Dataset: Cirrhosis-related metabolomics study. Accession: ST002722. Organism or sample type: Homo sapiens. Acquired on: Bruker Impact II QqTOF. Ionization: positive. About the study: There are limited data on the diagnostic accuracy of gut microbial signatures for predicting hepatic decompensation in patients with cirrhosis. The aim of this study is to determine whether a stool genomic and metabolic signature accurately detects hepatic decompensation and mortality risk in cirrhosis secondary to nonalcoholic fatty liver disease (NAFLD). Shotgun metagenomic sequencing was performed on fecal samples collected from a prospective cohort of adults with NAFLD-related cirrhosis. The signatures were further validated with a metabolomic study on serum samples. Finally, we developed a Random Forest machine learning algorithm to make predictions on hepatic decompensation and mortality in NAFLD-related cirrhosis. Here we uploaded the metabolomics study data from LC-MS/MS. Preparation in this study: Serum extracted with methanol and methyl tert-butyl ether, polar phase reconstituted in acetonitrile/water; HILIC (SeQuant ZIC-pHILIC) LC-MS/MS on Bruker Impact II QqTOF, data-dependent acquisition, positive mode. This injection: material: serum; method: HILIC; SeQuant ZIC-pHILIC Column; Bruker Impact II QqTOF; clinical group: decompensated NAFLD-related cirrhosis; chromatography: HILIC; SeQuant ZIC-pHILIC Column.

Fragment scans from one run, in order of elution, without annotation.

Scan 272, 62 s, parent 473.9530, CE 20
473.959,100%

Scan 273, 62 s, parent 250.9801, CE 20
241.989,72% 223.977,100% 196.966,48%

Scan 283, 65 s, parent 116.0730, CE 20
72.081,100% 70.066,37%

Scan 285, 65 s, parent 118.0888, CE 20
72.081,100%

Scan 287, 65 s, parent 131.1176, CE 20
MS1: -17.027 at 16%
86.097,100%

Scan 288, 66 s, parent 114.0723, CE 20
70.066,100%

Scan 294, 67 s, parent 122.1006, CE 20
122.097,100%

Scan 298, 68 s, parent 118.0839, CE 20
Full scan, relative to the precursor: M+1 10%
72.081,100%

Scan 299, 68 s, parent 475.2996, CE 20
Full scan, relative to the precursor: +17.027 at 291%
363.172,100%

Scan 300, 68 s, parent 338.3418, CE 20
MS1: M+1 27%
338.343,100% 90.055,61%

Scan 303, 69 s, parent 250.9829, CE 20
250.986,59% 241.986,95% 223.977,100% 196.967,56%

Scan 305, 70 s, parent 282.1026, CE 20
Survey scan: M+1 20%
73.029,100%

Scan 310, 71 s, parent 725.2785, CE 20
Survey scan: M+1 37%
725.279,26% 476.305,41% 475.297,100% 419.235,52%
363.168,22%

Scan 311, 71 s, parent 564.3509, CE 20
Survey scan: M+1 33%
564.349,71% 475.297,63% 419.232,52% 90.055,100%

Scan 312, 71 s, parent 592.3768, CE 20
592.369,31% 122.081,40% 118.087,100% 116.072,70%

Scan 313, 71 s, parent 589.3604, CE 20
118.087,30% 116.072,18% 114.066,100%

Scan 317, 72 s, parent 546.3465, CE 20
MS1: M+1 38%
431.353,100% 231.032,49% 151.076,69%

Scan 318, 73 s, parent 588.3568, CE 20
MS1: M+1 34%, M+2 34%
116.071,18% 114.067,100%

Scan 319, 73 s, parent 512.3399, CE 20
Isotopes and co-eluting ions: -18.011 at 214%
415.360,36% 151.076,100%

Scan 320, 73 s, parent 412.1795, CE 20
332.223,100% 119.086,78%

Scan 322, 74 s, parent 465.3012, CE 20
465.307,100%

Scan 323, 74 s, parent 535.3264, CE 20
476.308,36% 475.298,100% 419.237,60% 363.174,52%

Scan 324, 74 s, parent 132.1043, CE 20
86.096,100%

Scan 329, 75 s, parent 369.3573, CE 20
369.352,100%

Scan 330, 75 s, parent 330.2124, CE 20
149.023,100%

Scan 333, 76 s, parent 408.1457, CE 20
408.152,47% 328.191,100%

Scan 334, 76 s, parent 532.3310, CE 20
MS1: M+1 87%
475.299,100%

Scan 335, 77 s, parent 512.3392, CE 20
151.076,100%

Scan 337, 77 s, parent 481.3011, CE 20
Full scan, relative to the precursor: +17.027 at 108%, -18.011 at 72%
479.283,100% 381.317,45%

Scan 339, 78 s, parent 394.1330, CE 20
394.132,100% 314.173,45% 229.085,52% 169.065,21%
112.076,50%

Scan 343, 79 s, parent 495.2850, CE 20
495.280,18% 477.305,16% 476.300,100% 475.297,44%
420.238,52% 419.235,26% 416.322,12% 415.318,41%
364.176,56% 363.173,63% 308.111,9% 307.110,11%

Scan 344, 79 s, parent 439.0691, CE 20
439.066,63% 359.112,76% 327.231,100%

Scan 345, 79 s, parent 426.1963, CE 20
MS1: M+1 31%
346.239,100%

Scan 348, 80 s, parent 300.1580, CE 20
300.159,93% 112.076,100%

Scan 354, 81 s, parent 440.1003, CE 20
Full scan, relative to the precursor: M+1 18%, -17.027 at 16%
327.232,100%

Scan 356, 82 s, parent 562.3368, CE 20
151.077,100%

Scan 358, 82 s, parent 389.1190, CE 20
389.123,100% 126.023,92%

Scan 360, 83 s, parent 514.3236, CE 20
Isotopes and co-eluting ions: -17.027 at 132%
197.081,100%

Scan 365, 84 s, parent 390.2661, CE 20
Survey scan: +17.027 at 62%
314.173,57% 229.085,91% 126.023,87% 112.076,100%

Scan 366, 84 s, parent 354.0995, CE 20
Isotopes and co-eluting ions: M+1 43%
354.101,100% 274.143,69% 189.054,39%

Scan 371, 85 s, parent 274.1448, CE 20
274.143,100%

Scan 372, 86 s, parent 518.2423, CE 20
277.038,25% 197.081,100%

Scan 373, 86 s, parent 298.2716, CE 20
112.076,100%

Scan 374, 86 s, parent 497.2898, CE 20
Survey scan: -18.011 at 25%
497.296,56% 495.279,38% 416.326,42% 415.323,100%

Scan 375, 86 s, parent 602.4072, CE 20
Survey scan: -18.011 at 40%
602.409,100%

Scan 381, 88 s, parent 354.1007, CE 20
354.101,100% 274.143,77% 189.056,55%

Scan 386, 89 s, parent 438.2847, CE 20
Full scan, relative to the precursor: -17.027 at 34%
197.079,100%

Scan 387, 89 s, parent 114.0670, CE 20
114.067,100%

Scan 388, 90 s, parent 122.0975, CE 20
122.097,100%

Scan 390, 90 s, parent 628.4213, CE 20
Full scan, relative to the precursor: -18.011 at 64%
610.413,100% 126.023,62%

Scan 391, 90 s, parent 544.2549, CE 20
464.302,19% 197.081,100%

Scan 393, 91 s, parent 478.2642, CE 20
478.264,100%

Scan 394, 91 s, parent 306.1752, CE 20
113.062,100%

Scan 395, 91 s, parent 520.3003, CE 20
197.082,100%

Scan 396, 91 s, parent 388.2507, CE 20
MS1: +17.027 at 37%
126.022,100%

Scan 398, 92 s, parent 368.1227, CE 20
289.162,17% 288.159,100% 203.071,70% 137.061,19%
86.096,11%

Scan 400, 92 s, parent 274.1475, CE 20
274.143,100%

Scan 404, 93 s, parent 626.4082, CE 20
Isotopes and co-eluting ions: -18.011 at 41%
610.411,100% 608.400,87%

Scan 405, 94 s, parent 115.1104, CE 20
72.081,100%

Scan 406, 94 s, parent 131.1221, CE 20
86.097,100%
